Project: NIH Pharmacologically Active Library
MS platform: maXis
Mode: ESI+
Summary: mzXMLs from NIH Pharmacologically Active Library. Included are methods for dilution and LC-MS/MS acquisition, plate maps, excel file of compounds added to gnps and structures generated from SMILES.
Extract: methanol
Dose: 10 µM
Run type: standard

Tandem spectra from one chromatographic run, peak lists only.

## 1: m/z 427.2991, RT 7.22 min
101.962	22
109.105	15
113.055	23
136.110	15
162.141	16
173.133	16
186.092	20
197.137	36
213.114	21
216.088	16
220.972	26
225.164	23
226.160	16
232.853	13
245.223	16
247.172	21
256.158	18
259.231	16
265.129	18
268.944	25
274.258	20
324.318	16
370.165	15
375.191	17
384.231	18
402.216	15
424.277	17
427.302	100

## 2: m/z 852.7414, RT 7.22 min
88.992	22
114.092	25
133.033	24
135.150	23
143.014	86
145.010	24
152.181	19
161.022	53
179.105	30
179.182	28
219.171	19
268.197	21
329.216	53
331.207	18
337.100	25
338.334	33
340.387	24
345.274	21
383.260	24
471.947	20
500.609	21
533.297	22
537.396	100
539.413	20
611.405	21
618.354	22
757.525	19
808.003	19

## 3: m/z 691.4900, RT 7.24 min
160.016	100
171.099	73
219.059	75
245.875	61
272.885	69
277.136	86
288.155	94
300.257	80
336.908	92
338.737	73
353.900	90
354.346	90
363.292	71
420.256	86
422.811	80
432.814	80
471.791	65
495.261	92
507.302	75
537.384	84
538.414	76
540.412	61
564.333	61
587.373	73
606.430	78
632.841	73
653.332	71
689.456	71

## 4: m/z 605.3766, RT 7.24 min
107.089	22
146.919	22
147.023	34
155.078	25
173.138	26
177.166	25
178.945	29
217.979	35
239.198	27
273.109	25
284.199	22
329.106	23
349.276	26
369.212	30
403.146	24
430.218	25
519.737	26
537.394	96
538.388	24
539.387	41
541.296	26
544.398	24
571.457	26
590.696	35
603.297	32
603.444	100
603.874	28
605.383	41

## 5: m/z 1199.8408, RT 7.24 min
177.047	5
213.044	6
221.982	5
227.181	5
243.937	8
320.875	5
330.121	5
331.098	7
333.871	5
334.904	5
356.406	6
486.104	6
537.312	7
537.391	100
538.397	43
539.395	9
540.401	10
543.892	7
545.421	8
551.321	5
673.753	5
685.432	16
685.604	5
686.435	15
688.595	5
689.277	12
690.957	5
697.749	5

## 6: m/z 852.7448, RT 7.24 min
66.030	12
115.023	42
123.121	15
123.948	16
135.053	18
143.016	100
143.042	13
145.017	12
190.141	11
212.969	15
237.217	11
246.018	14
301.068	13
303.324	13
328.983	12
329.206	15
330.225	18
335.204	13
337.105	11
338.352	15
341.265	13
343.316	12
537.383	23
594.083	12
596.856	12
728.178	15
833.215	15
838.827	13

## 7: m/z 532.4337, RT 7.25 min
86.035	17
89.010	15
104.966	16
104.998	36
105.017	20
115.022	26
115.063	20
119.017	15
143.019	100
144.017	46
151.110	18
161.022	18
162.968	17
175.148	19
179.044	26
216.980	29
234.158	15
234.995	19
235.992	16
271.083	15
289.295	17
297.164	15
301.223	23
324.242	15
348.191	18
448.233	15
496.321	22
507.356	19

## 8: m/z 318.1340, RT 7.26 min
104.932	14
114.012	70
123.070	28
128.070	12
133.103	36
134.109	17
136.015	14
141.021	100
141.944	15
141.977	18
144.078	12
144.964	17
145.022	13
145.096	13
146.074	19
151.110	15
161.094	84
165.064	13
178.122	46
188.107	11
216.991	12
234.993	20
243.152	12
245.048	11
268.205	24
273.096	12
286.148	11
305.174	14

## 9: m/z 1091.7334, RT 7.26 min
109.103	8
146.064	6
168.935	6
232.896	7
240.958	25
242.960	10
243.972	7
247.053	8
303.306	6
330.219	7
343.228	7
352.886	7
358.898	7
409.144	55
411.149	29
412.143	17
413.673	7
414.450	6
454.372	6
508.621	6
576.288	7
577.255	6
577.332	100
578.338	54
579.332	33
580.331	22
707.673	8
773.019	7

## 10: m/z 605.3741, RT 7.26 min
65.088	8
126.015	8
173.096	10
216.088	10
221.218	8
233.158	11
234.161	8
246.149	8
284.299	10
289.061	9
301.258	9
310.195	8
315.949	7
405.897	7
444.948	8
445.914	9
448.827	10
509.308	12
519.655	7
537.390	43
538.400	26
539.401	13
539.438	8
543.062	8
543.352	9
581.263	9
603.444	100
603.497	14

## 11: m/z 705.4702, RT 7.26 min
152.118	13
172.937	15
173.130	15
199.227	10
202.122	13
211.102	10
230.237	13
235.009	13
247.150	11
268.207	11
329.196	10
330.979	15
384.145	14
406.169	11
439.198	10
475.182	17
476.150	12
537.375	23
538.401	10
585.816	16
591.374	13
619.379	16
638.295	10
646.351	11
646.393	15
702.373	12
703.001	18
705.468	100

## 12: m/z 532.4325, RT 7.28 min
105.001	41
115.019	21
119.089	16
140.884	14
143.016	100
144.022	14
159.008	13
160.019	15
161.029	43
162.968	13
171.117	15
191.204	13
216.988	13
221.230	14
232.741	15
234.992	11
271.240	11
283.112	12
290.796	13
311.173	12
312.196	12
330.809	11
369.211	12
385.164	21
408.318	12
437.061	11
445.166	11
490.330	16

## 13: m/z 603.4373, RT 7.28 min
93.919	6
133.070	8
189.102	8
246.143	8
275.152	8
292.159	7
296.948	7
302.229	7
311.005	7
313.728	7
349.172	6
349.198	7
386.161	9
420.097	7
479.313	7
483.361	8
517.351	9
517.378	7
519.360	8
519.796	9
530.327	7
537.393	25
537.446	8
538.394	11
554.359	6
564.281	8
587.933	8
603.442	100

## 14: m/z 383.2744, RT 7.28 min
86.866	28
119.089	63
123.116	23
126.035	42
136.073	30
145.101	57
169.074	41
170.090	48
175.148	31
190.965	47
193.196	42
209.198	44
218.885	53
222.131	42
223.983	29
230.113	44
233.145	41
237.140	31
259.225	49
266.190	30
269.172	44
272.024	43
296.307	44
330.234	46
338.261	34
363.273	30
381.260	53
383.270	100

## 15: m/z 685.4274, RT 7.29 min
101.039	23
137.010	22
173.079	32
205.170	25
212.914	20
214.144	23
225.044	21
227.142	22
234.990	22
266.154	20
275.958	22
277.889	21
300.150	20
324.163	30
385.226	25
386.979	21
431.829	29
449.232	19
500.435	19
537.390	40
538.413	20
588.348	22
637.325	21
668.416	22
682.757	21
683.105	27
683.808	27
685.434	100

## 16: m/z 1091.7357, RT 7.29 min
61.021	6
100.137	8
143.023	6
165.163	8
201.046	6
240.958	34
242.955	13
329.211	7
329.247	7
409.147	31
412.145	12
452.241	6
504.848	6
537.394	9
539.381	6
544.714	8
551.135	7
564.168	9
573.537	7
575.323	7
577.332	100
578.338	22
579.334	60
580.335	23
581.356	6
618.364	6
686.324	7
1068.849	7

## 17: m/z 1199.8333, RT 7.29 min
134.940	8
175.137	9
255.928	7
334.877	7
352.900	18
404.182	6
466.089	9
466.231	8
485.087	6
532.139	6
537.390	100
538.395	51
539.389	14
540.386	7
553.679	7
559.723	6
575.342	7
589.323	6
664.403	7
665.453	8
673.185	7
685.440	69
686.440	22
687.278	6
687.418	6
689.260	9
689.550	7
1195.778	7

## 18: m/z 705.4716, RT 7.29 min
131.154	24
135.083	35
149.157	39
162.935	34
185.113	28
191.042	26
218.103	35
225.119	33
273.112	25
300.930	27
312.213	20
329.189	26
369.338	32
432.235	25
439.682	28
440.204	25
441.520	26
475.364	27
537.376	23
545.332	32
546.523	23
588.106	32
589.319	27
605.376	25
648.447	34
693.371	23
701.465	30
705.478	100

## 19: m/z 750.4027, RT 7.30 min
235.016	5
271.096	5
487.186	5
637.258	5
653.317	12
693.349	26
694.353	13
695.350	13
696.349	6
697.355	4
709.378	100
710.382	52
711.380	49
712.376	29
713.374	4

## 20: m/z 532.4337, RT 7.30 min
45.991	18
63.079	16
89.004	18
105.001	28
106.003	13
111.114	14
115.024	13
119.085	29
135.032	14
143.016	100
143.053	13
144.964	15
145.009	13
157.099	15
162.027	15
177.025	15
180.950	18
181.194	12
211.099	13
216.985	19
225.131	13
236.991	13
267.139	16
292.193	14
369.204	23
413.231	15
496.817	13
530.386	25

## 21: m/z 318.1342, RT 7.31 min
91.057	8
105.072	15
106.045	7
109.018	8
109.065	7
114.009	43
116.005	7
117.064	8
120.077	9
121.065	9
129.081	10
133.100	10
138.093	7
141.022	100
141.186	8
142.021	13
142.041	8
143.018	36
144.955	9
146.069	8
159.121	8
161.094	24
166.938	7
178.118	13
180.127	8
216.984	13
222.089	7
234.993	14

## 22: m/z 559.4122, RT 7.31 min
89.910	13
163.113	15
173.120	11
234.990	11
265.132	12
269.003	11
294.047	11
301.202	10
302.226	11
306.274	13
318.029	16
328.189	13
338.187	12
428.284	12
431.337	11
431.771	11
442.223	15
446.507	13
459.943	13
473.339	10
497.057	13
497.403	12
519.314	12
520.327	12
540.005	12
541.852	11
557.413	13
559.415	100

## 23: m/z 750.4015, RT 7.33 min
235.014	5
333.070	4
441.293	6
487.180	4
488.174	7
537.388	5
631.436	5
655.311	5
693.343	23
694.350	18
695.346	13
696.357	10
709.379	100
710.381	66
711.380	68
712.381	31
713.376	8

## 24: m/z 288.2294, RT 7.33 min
86.944	19
130.879	10
150.065	13
150.089	12
160.145	21
161.119	12
174.120	14
182.063	11
184.116	12
185.121	13
189.157	15
198.133	11
205.758	11
207.096	17
217.114	11
222.089	11
230.149	12
242.144	10
243.164	14
244.164	13
256.088	11
257.178	15
258.189	13
265.116	10
272.200	100
273.206	28
286.209	11
288.229	76

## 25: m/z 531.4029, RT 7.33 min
57.913	18
89.005	42
105.000	93
115.019	34
115.098	27
122.101	20
123.013	20
133.071	33
140.144	20
143.015	100
152.069	22
179.180	21
195.026	37
199.123	20
216.996	19
231.846	18
234.995	24
243.167	21
251.187	20
255.181	21
267.110	19
309.161	19
313.198	20
369.208	19
385.164	18
442.219	19
487.448	20
529.371	34

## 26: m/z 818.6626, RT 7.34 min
109.097	23
111.003	22
113.950	27
115.053	26
143.017	83
162.032	24
166.124	25
176.150	24
186.891	21
217.983	21
219.180	21
245.228	36
246.237	21
254.186	22
297.096	31
304.263	69
305.286	21
307.062	21
308.182	27
318.115	21
329.213	34
331.200	29
471.346	21
537.392	100
538.401	45
539.393	45
543.882	22
816.465	22

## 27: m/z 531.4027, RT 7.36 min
89.003	26
98.019	27
105.000	44
105.038	21
119.087	23
128.088	26
143.017	100
143.044	20
144.020	25
157.099	20
161.035	18
202.089	26
208.091	19
210.152	21
234.992	40
241.182	23
245.033	22
273.030	26
282.119	19
297.178	29
362.190	33
385.174	21
403.055	19
403.191	22
444.212	19
510.500	21
528.614	21
529.369	23

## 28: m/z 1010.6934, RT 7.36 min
496.295	40
497.298	20
537.393	100
538.398	37
539.395	9

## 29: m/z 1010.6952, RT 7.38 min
496.293	39
497.297	13
498.307	5
537.393	100
538.395	27
539.399	9

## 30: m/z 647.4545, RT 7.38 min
107.085	11
123.101	14
133.104	12
147.114	44
148.111	11
173.085	15
175.123	12
193.161	12
235.053	45
235.103	12
248.820	15
250.182	11
258.031	11
291.113	47
292.117	16
329.170	15
347.176	36
348.185	14
385.230	11
386.235	12
396.100	11
403.222	11
441.278	35
442.298	18
537.380	22
563.993	13
615.369	11
647.452	100

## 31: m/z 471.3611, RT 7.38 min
81.083	16
105.072	21
140.957	18
156.006	16
159.091	23
164.877	19
174.031	21
186.128	19
192.058	16
194.047	16
213.803	20
223.182	15
250.062	72
251.051	17
256.872	15
259.193	15
305.964	17
306.123	78
315.097	20
339.356	18
362.186	89
398.949	17
401.314	16
419.246	19
443.250	20
454.432	15
457.313	16
471.365	100

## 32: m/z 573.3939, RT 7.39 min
143.016	18
146.931	20
188.104	15
210.996	19
212.107	19
233.118	16
240.962	28
241.194	18
243.090	16
246.084	16
297.206	16
298.210	15
319.799	18
352.804	15
373.273	15
397.242	15
398.345	16
409.143	15
419.241	19
459.209	17
486.267	14
496.290	19
500.493	16
569.846	18
570.364	14
570.873	15
571.734	21
573.393	100

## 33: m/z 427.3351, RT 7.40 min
111.116	9
171.099	11
185.119	10
200.164	8
203.072	11
208.223	8
209.115	10
215.176	9
224.150	9
243.037	10
245.095	8
247.876	13
275.968	8
281.117	8
282.119	11
300.243	8
303.213	11
321.185	9
366.250	10
368.260	10
369.189	10
389.972	9
408.306	7
424.321	12
424.355	11
425.317	22
425.342	8
427.337	100

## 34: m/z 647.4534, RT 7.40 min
105.066	9
133.987	11
147.117	11
158.101	10
160.952	10
189.161	11
192.100	10
235.051	48
236.812	11
252.147	10
291.114	35
292.115	14
311.089	11
347.174	33
348.181	23
349.180	10
385.225	15
441.286	28
442.244	10
442.291	12
479.292	14
537.384	13
538.401	15
591.380	10
644.450	10
644.718	10
645.493	12
647.453	100

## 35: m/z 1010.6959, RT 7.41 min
133.083	14
226.936	16
288.926	20
294.945	20
327.113	14
347.207	19
355.227	15
389.233	19
409.880	21
433.076	14
473.176	15
496.271	19
496.301	25
497.284	16
498.278	18
498.896	16
499.363	14
514.248	16
537.386	100
538.391	41
540.414	18
625.218	16
671.456	18
676.318	17
701.429	14
715.409	14
829.555	21
994.793	15

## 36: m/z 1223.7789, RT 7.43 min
168.940	5
240.957	10
242.957	11
409.143	16
410.142	6
411.144	16
537.393	7
538.391	4
577.331	100
578.339	25
579.331	53
580.332	17
581.327	6
709.380	20
710.375	22
711.382	16

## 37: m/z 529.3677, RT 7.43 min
104.998	22
111.041	15
115.025	14
115.902	16
125.097	13
143.015	60
151.035	12
161.030	15
174.056	16
201.111	15
218.986	16
220.905	16
226.945	13
253.080	19
263.143	14
267.113	19
291.150	19
310.184	16
321.136	13
357.030	15
363.175	14
363.927	14
372.293	13
390.236	13
482.378	14
483.344	14
493.346	15
529.365	100

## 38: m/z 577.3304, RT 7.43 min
105.070	50
122.883	43
134.033	52
143.025	65
152.926	46
163.823	54
186.949	57
208.137	53
222.947	39
224.958	40
225.092	47
240.953	89
241.965	50
242.954	100
255.155	54
380.336	50
409.145	78
411.145	42
440.831	54
480.338	48
491.279	54
503.370	43
513.337	61
519.806	54
537.385	49
552.702	57
567.639	40
575.377	65

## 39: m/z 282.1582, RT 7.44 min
66.046	15
104.059	13
107.048	24
119.085	31
120.056	78
120.072	16
123.081	13
135.081	13
147.886	14
148.085	27
149.089	24
155.072	20
160.075	14
168.167	13
180.083	26
183.066	32
194.097	13
196.079	18
196.119	13
197.081	21
198.095	22
198.127	19
212.138	13
222.104	13
223.104	19
226.097	100
227.105	16
240.101	14

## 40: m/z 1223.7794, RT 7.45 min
240.957	5
332.128	4
409.144	19
410.151	8
411.146	8
413.139	4
537.393	6
538.393	5
577.333	100
578.336	28
579.334	50
580.333	21
581.333	12
693.330	6
709.378	23
710.375	14
711.373	18
712.376	5

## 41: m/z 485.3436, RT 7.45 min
61.055	16
109.091	13
129.068	15
137.059	15
153.126	12
155.100	10
164.106	11
184.886	14
192.006	11
198.968	11
203.109	15
207.876	17
227.065	12
242.197	10
271.250	16
347.820	10
360.302	13
442.420	15
443.325	10
469.331	11
472.462	15
482.233	13
482.299	14
483.318	12
483.353	10
483.387	12
483.790	15
485.342	100

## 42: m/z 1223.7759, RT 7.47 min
240.960	7
242.960	9
409.146	23
410.146	8
411.144	12
537.392	7
538.391	8
540.404	4
577.224	5
577.331	100
578.338	41
579.329	54
580.333	19
581.330	8
709.376	18
710.380	22
711.377	23
712.383	8

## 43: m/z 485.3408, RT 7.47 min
84.887	33
119.084	36
143.087	24
150.961	23
157.099	31
172.105	23
177.025	35
198.147	40
216.970	21
227.091	33
243.204	31
256.208	21
262.917	33
277.149	19
300.332	24
320.038	34
353.163	30
356.105	21
356.255	25
403.198	19
404.794	34
412.338	24
413.320	33
418.198	23
420.363	29
427.292	33
483.308	22
485.338	100

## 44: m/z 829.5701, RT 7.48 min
148.077	29
224.093	33
239.974	38
247.018	34
255.165	34
265.960	33
277.959	29
278.885	29
313.157	30
355.058	36
489.317	35
537.364	54
537.400	46
544.385	30
594.379	32
626.408	30
687.434	36
716.455	30
729.511	34
733.473	31
742.475	29
754.480	32
755.504	100
756.453	35
756.502	47
773.514	33
780.502	35
829.568	46

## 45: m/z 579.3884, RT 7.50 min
158.101	33
163.153	33
168.937	33
174.132	33
183.044	29
186.945	37
187.212	27
188.945	37
194.951	30
240.956	45
241.959	42
242.952	50
299.146	35
317.202	35
321.197	31
355.327	29
404.257	32
409.148	55
480.335	30
494.315	39
495.328	44
496.342	68
519.367	41
520.358	41
577.322	28
577.529	29
579.386	100
579.392	88

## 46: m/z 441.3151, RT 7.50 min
108.905	12
131.083	11
137.178	10
153.054	11
158.153	11
175.139	12
177.160	14
180.945	15
201.006	14
208.861	10
217.025	14
225.101	14
244.102	13
256.182	12
272.240	9
274.244	13
327.263	8
329.115	10
342.306	10
353.151	12
396.983	8
397.252	12
399.267	15
409.239	11
422.298	11
436.340	9
439.389	8
441.315	100

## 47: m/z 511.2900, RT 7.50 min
89.008	37
115.024	64
143.014	44
161.048	27
195.096	37
229.159	57
242.869	36
246.849	33
251.174	30
257.263	27
272.858	31
274.254	35
275.122	100
275.336	29
279.809	31
298.366	38
314.874	27
394.089	29
397.260	30
422.781	30
425.380	31
442.863	31
444.854	27
447.128	28
460.787	37
467.335	27
481.264	29
496.670	35

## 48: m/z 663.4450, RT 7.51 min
101.039	25
109.094	25
117.088	37
171.033	25
172.115	29
193.099	26
307.110	33
364.271	30
378.822	27
383.132	26
384.135	26
439.202	61
441.178	29
441.208	25
464.332	30
491.260	25
495.264	100
497.279	51
537.395	28
551.324	97
552.338	32
553.326	25
607.419	35
608.397	42
615.461	28
619.189	25
660.391	44
661.460	69

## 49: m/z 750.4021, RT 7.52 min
331.141	4
521.224	4
631.420	4
653.315	6
693.346	25
694.349	11
695.344	14
696.356	5
709.379	100
710.379	44
711.379	49
712.383	21

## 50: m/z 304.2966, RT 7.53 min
91.055	24
99.041	17
121.027	18
146.114	22
146.933	16
147.126	19
174.090	16
181.012	16
192.058	20
202.142	20
207.104	23
216.135	21
221.102	22
231.162	19
239.919	17
245.181	17
246.177	38
257.880	18
271.194	18
272.191	57
273.205	24
273.233	25
276.715	20
278.788	18
286.215	81
287.217	29
302.247	100
304.299	35

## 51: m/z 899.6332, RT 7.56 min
158.963	10
184.886	13
235.021	11
238.141	13
252.874	11
302.960	11
319.138	11
385.230	11
386.229	12
462.264	11
463.082	10
466.786	17
476.303	11
490.022	12
519.254	17
532.107	12
537.063	10
537.391	100
537.476	17
538.396	57
539.378	28
566.383	14
614.377	12
665.431	11
895.640	11
896.599	11
897.065	11
897.570	17
